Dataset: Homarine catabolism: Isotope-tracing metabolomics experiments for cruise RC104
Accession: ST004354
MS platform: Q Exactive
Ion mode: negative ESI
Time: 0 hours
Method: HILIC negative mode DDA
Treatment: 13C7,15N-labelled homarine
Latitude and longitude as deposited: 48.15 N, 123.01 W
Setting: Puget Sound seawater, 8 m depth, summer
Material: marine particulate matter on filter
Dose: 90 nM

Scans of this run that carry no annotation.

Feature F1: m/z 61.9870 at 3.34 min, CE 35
60.9919 1
61.9871 100
61.9952 44

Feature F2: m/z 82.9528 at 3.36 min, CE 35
66.9580 5
82.9529 100

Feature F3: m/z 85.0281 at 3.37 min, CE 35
68.9550 100
85.0282 64

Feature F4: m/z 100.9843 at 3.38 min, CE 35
56.9946 100
58.0286 26
60.9919 42
72.0864 17
74.9925 32
76.9115 18
80.0596 15
84.9500 18
88.1234 17

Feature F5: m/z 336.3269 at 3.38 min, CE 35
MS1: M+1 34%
58.0285 3
73.0187 2
93.0464 2
108.0668 2
124.9671 1
124.9745 2
143.0435 2
226.8557 2
245.0269 2
267.8936 2
274.1887 2
303.8661 2
336.3273 100

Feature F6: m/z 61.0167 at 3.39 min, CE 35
60.9918 100

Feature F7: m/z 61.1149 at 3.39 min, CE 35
60.9918 100

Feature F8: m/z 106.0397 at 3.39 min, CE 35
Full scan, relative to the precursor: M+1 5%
59.9952 4
64.0180 11
65.0133 15
79.0290 1
106.0398 100

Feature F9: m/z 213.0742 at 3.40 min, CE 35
63.9612 10
64.9690 21
65.9684 1
66.9648 1
92.0493 3
93.0527 3
136.0427 3
137.0462 2
141.0005 4
142.0041 5
146.0965 1
147.0998 8
148.1121 2
149.1155 12
156.0116 2
157.0152 2
213.0780 100

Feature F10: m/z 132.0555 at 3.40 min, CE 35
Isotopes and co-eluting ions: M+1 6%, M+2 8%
54.9247 6
65.0132 21
67.0290 76
68.9350 6
72.9855 7
77.0132 17
81.0445 25
91.0290 100
93.0001 10
105.0447 35
106.1155 8
132.0556 85

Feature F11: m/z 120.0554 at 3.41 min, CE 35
61.9871 4
65.0133 3
79.0289 5
79.9560 2
105.0321 2
106.8489 2
120.0555 100

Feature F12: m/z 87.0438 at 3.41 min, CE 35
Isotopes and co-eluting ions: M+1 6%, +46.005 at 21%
51.0378 1
75.0750 1
87.0439 100

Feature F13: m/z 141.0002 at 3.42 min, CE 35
63.9612 23
66.9190 4
74.9925 100
141.0006 23

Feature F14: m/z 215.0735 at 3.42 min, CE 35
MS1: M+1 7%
65.9570 11
66.9648 22
81.9519 1
85.0283 20
92.0494 3
93.0526 4
94.0368 1
112.0153 4
113.0233 2
138.0385 3
138.0465 1
139.0418 1
142.9962 4
143.9995 5
144.0082 5
147.0998 8
149.1154 11
158.0072 1
159.0108 2
171.0190 1
172.0031 1
200.0479 1
215.0735 100

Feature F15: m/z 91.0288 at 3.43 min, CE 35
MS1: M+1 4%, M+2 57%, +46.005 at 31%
50.0024 22
52.9143 2
59.0126 4
59.9661 9
64.0180 4
65.0132 3
74.9895 63
75.9609 8
91.0289 100

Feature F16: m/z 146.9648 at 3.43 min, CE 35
57.9744 2
61.9871 100
65.0133 2
65.9996 2
71.0490 4
96.0464 2
105.0446 3
119.0237 5
134.0251 2

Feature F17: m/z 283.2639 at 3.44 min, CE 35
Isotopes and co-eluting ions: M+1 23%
283.2642 100

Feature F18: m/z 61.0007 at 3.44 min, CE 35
60.9919 100

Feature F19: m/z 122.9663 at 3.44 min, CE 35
56.9946 39
58.0286 25
59.9841 16
64.0181 9
65.0134 10
79.9561 25
81.0446 100
82.0287 37
82.9529 12
96.0441 12
112.8841 8

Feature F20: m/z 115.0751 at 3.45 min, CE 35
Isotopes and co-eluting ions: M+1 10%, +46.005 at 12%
71.0125 6
71.0489 10
73.0394 15
74.9924 7
78.8747 4
97.9301 43
100.9406 4
115.0753 100

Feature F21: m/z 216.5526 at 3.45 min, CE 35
63.9190 37
66.9649 60
85.0283 64
86.0315 39
116.9275 61
116.9333 53
130.0862 42
144.0080 53
166.8485 34
176.9281 44
187.1083 100
199.8505 52
203.7578 54

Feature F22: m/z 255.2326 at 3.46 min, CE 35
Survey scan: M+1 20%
255.2328 100

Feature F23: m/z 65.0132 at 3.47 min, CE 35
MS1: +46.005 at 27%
64.0054 2
64.9690 1
65.0133 100

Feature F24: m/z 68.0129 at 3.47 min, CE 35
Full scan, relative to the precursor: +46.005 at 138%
50.0024 35
52.9667 1
54.5567 1
56.5884 1
58.3324 1
63.9371 1
64.6420 1
65.9973 4
68.0129 100

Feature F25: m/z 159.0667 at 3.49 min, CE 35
65.0133 25
74.9925 10
78.9176 100
90.0083 4
90.8712 4
91.0290 7
93.0527 14
106.0399 14
113.0594 4
113.0963 5
115.0753 11
118.0398 10
118.9409 43
119.0478 7
132.0556 26
135.9715 4
136.9517 10
159.0664 30

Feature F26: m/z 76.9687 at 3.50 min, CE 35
59.9661 3
59.9841 1
76.9688 100

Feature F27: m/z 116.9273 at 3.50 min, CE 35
90.0084 1
99.9245 19
116.9273 100

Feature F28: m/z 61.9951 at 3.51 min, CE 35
60.9919 1
61.9871 100
61.9952 41

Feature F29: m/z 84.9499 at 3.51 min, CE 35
68.9550 5
84.9499 100

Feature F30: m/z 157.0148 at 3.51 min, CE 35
59.0127 1
65.0134 5
74.9925 5
78.9721 6
79.9799 6
80.9795 1
85.0648 2
89.0134 2
90.9701 26
91.0290 2
92.0493 14
93.0527 54
93.9594 2
95.9747 1
113.0597 2
113.0961 2
115.0291 5
116.9274 5
130.0400 18
134.9721 2
139.0755 1
157.0152 100

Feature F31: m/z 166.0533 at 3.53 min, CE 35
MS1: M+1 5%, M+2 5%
79.9561 48
80.9639 3
166.0535 100

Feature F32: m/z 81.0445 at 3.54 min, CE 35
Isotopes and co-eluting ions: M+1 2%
64.0180 5
65.0133 19
77.0402 1
81.0446 100

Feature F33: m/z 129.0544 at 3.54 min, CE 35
59.0126 80
83.0488 74
85.0646 75
111.0438 89
122.0179 60
129.0548 100

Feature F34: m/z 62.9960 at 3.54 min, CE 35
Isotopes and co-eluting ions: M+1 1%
60.9918 1
62.9961 100

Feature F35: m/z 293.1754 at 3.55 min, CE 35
61.9871 2
71.0126 7
79.9561 3
96.9589 3
146.9654 2
192.1150 7
193.1595 2
220.1464 44
221.1542 100
226.8542 2
236.1051 84
293.1773 23

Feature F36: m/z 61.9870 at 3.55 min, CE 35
60.9919 1
61.9871 100
61.9952 42

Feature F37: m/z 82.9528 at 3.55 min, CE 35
66.9580 5
82.9529 100

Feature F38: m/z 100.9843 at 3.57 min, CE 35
56.9946 100
58.0286 44
58.9591 27
60.9919 93
61.0146 26
61.9682 30
68.0551 31
74.9926 55
75.9767 35
84.9500 68

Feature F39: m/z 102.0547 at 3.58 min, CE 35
61.9871 40
73.0283 66
90.1044 7
102.0547 100

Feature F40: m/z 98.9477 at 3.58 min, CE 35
52.8976 1
52.9688 1
82.9529 2
98.9478 100

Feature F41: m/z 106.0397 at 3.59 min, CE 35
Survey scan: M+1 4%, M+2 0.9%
59.9952 3
64.0180 11
65.0133 14
73.0865 1
79.0290 1
106.0398 100

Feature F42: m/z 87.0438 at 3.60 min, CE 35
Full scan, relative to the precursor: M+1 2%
86.9542 1
87.0073 1
87.0439 100

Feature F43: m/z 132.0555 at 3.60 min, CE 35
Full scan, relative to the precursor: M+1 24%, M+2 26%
65.0134 20
67.0289 72
76.8845 6
77.0134 9
81.0447 21
82.8982 6
83.0236 6
83.0387 6
91.0290 100
93.0001 15
94.9793 8
105.0447 29
132.0556 83

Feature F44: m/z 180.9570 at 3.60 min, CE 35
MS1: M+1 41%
53.8957 3
63.8990 3
74.9925 100
78.9578 4
95.8722 3
95.9748 4
99.8988 3
108.0950 2
140.9644 43
153.0453 3
158.9753 13
167.2035 3
180.9570 5

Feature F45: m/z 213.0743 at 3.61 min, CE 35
63.9612 10
64.9690 20
65.9684 2
66.9648 1
92.0493 3
93.0526 4
136.0427 3
137.0464 1
141.0005 3
142.0041 5
146.0966 1
147.0998 8
148.1122 1
149.1155 11
156.0114 1
157.0151 2
213.0779 100

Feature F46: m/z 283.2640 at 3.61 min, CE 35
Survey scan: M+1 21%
218.2109 1
283.2641 100

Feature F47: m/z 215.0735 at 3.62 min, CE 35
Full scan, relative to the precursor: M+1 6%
65.9570 11
66.9648 21
73.0282 1
85.0283 31
92.0493 3
93.0332 1
93.0527 3
111.0075 1
112.0154 5
113.0232 4
138.0385 3
139.0417 2
142.9962 3
143.9997 4
144.0082 4
147.0999 9
149.1155 13
158.0074 1
159.0108 2
171.0193 1
215.0736 100

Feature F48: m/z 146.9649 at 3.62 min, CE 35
61.9871 100
68.0127 2
91.0287 2
105.0444 4
106.0398 3
119.0240 7
120.0554 5

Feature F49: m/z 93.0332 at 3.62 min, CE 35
65.0132 4
65.0384 2
65.9973 3
66.0336 1
71.8803 1
73.0103 3
74.9895 1
93.0333 100

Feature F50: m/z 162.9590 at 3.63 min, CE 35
56.9946 100
65.0133 2
82.0398 5
95.0602 3
118.9915 3
120.0434 3
121.0508 26
122.9665 46
136.0506 5
140.9772 29
150.8532 2
162.9593 13

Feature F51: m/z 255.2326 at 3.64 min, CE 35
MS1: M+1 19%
255.2328 100
